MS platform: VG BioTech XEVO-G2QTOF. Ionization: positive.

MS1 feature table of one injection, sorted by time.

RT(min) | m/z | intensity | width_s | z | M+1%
11.27 | 611.466 | 3.9e2 | 8 | - | -
11.27 | 158.116 | 3.1e2 | 12 | - | -
11.27 | 236.962 | 3.0e2 | 7 | - | -
11.27 | 616.407 | 2.7e2 | 14 | - | -
11.27 | 480.282 | 2.6e2 | 12 | - | -
11.27 | 184.133 | 2.3e2 | 16 | - | -
11.27 | 363.160 | 2.0e2 | 8 | - | -
11.29 | 593.295 | 1.8e2 | 7 | - | -
11.29 | 767.489 | 1.3e2 | 10 | - | -
11.29 | 459.300 | 1.2e2 | 10 | - | -
11.30 | 601.420 | 5.0e2 | 12 | - | -
11.30 | 130.159 | 4.2e2 | 35 | - | -
11.30 | 182.189 | 2.2e2 | 11 | - | -
11.30 | 631.412 | 1.8e2 | 9 | - | -
11.30 | 317.213 | 1.7e2 | 6 | - | -
11.30 | 616.417 | 1.7e2 | 14 | - | -
11.30 | 618.431 | 1.2e2 | 16 | - | -
11.30 | 111.091 | 1.2e2 | 21 | - | -
11.32 | 525.232 | 3.4e2 | 19 | - | -
11.32 | 316.204 | 2.9e2 | 5 | - | -
11.32 | 808.559 | 1.4e2 | 8 | - | -
11.34 | 451.281 | 4.8e2 | 10 | 1 | 37
11.34 | 381.243 | 4.1e2 | 15 | - | -
11.34 | 251.185 | 3.0e2 | 4 | - | -
11.34 | 662.434 | 2.6e2 | 7 | - | -
11.34 | 831.498 | 2.2e2 | 11 | - | -
11.34 | 365.169 | 2.0e2 | 12 | - | -
11.34 | 200.164 | 1.8e2 | 20 | - | -
11.34 | 583.416 | 1.6e2 | 7 | - | -
11.34 | 189.962 | 1.4e2 | 18 | - | -
11.37 | 254.155 | 3.8e2 | 7 | - | -
11.37 | 565.158 | 3.1e2 | 14 | - | -
11.37 | 233.079 | 2.3e2 | 13 | - | -
11.37 | 509.233 | 1.5e2 | 8 | - | -
11.39 | 225.169 | 3.3e2 | 15 | - | -
11.41 | 671.287 | 2.1e2 | 8 | - | -
11.41 | 347.186 | 1.4e2 | 19 | - | -
11.45 | 354.406 | 4.5e2 | 37 | - | -
11.45 | 631.110 | 1.8e2 | 8 | - | -
11.45 | 231.101 | 1.8e2 | 10 | - | -
11.45 | 226.185 | 1.6e2 | 9 | - | -
11.45 | 277.104 | 1.3e2 | 14 | - | -
11.45 | 179.060 | 1.2e2 | 15 | - | -
11.47 | 610.177 | 2.4e2 | 4 | - | -
11.47 | 279.229 | 1.2e2 | 9 | - | -
11.47 | 138.993 | 1.2e2 | 13 | - | -
11.50 | 235.184 | 2.4e2 | 28 | - | -
11.50 | 526.226 | 1.4e2 | 5 | - | -
11.52 | 167.034 | 4.0e2 | 5 | - | -
11.52 | 501.838 | 2.7e2 | 11 | - | -
11.52 | 1029.662 | 2.5e2 | 7 | - | -
11.52 | 480.333 | 2.3e2 | 9 | - | -
11.52 | 479.831 | 2.2e2 | 10 | - | -
11.52 | 234.966 | 1.4e2 | 15 | - | -
11.53 | 158.117 | 3.1e2 | 12 | - | -
11.53 | 335.197 | 3.1e2 | 17 | - | -
11.53 | 89.506 | 3.0e2 | 9 | - | -
11.53 | 468.779 | 1.8e2 | 8 | - | -
11.55 | 832.629 | 4.2e2 | 8 | - | -
11.55 | 284.328 | 1.9e2 | 9 | - | -
11.55 | 876.645 | 1.6e2 | 8 | - | -
11.55 | 900.601 | 1.5e2 | 7 | - | -
11.55 | 545.873 | 1.4e2 | 8 | - | -
11.57 | 635.423 | 3.7e2 | 8 | - | -
11.57 | 490.788 | 2.0e2 | 9 | - | -
11.57 | 493.325 | 1.7e2 | 10 | - | -
11.57 | 355.412 | 1.5e2 | 13 | - | -
11.57 | 761.451 | 1.2e2 | 9 | - | -
11.59 | 612.507 | 4.5e2 | 7 | - | -
11.59 | 792.581 | 3.4e2 | 7 | - | -
11.59 | 171.151 | 2.6e2 | 13 | - | -
11.59 | 656.515 | 2.5e2 | 11 | - | -
11.59 | 817.557 | 2.4e2 | 6 | - | -
11.59 | 793.553 | 2.3e2 | 9 | - | -
11.59 | 189.959 | 1.5e2 | 12 | - | -
11.59 | 142.098 | 1.4e2 | 16 | - | -
11.63 | 480.429 | 3.8e2 | 6 | - | -
11.63 | 832.646 | 3.5e2 | 7 | - | -
11.63 | 587.462 | 3.1e2 | 9 | - | -
11.63 | 591.410 | 2.2e2 | 8 | - | -
11.63 | 503.345 | 1.6e2 | 8 | - | -
11.65 | 713.351 | 3.2e2 | 5 | - | -
11.65 | 767.528 | 2.7e2 | 7 | - | -
11.65 | 869.424 | 1.7e2 | 8 | - | -
11.65 | 762.426 | 1.3e2 | 8 | - | -
11.67 | 202.178 | 1.8e2 | 9 | - | -
11.67 | 158.153 | 1.3e2 | 10 | - | -
11.67 | 251.193 | 1.2e2 | 8 | - | -
11.69 | 251.182 | 2.2e2 | 9 | - | -
11.69 | 353.202 | 2.0e2 | 15 | - | -
11.70 | 246.116 | 2.0e2 | 8 | - | -
11.70 | 720.376 | 1.9e2 | 6 | - | -
11.70 | 899.591 | 1.7e2 | 6 | - | -
11.70 | 143.128 | 1.2e2 | 9 | - | -
11.71 | 367.192 | 4.0e2 | 5 | - | -
11.71 | 645.250 | 3.2e2 | 6 | - | -
11.71 | 799.474 | 2.8e2 | 5 | - | -
11.71 | 365.165 | 2.4e2 | 6 | - | -
11.71 | 501.340 | 2.2e2 | 5 | - | -
11.71 | 854.588 | 1.9e2 | 4 | - | -
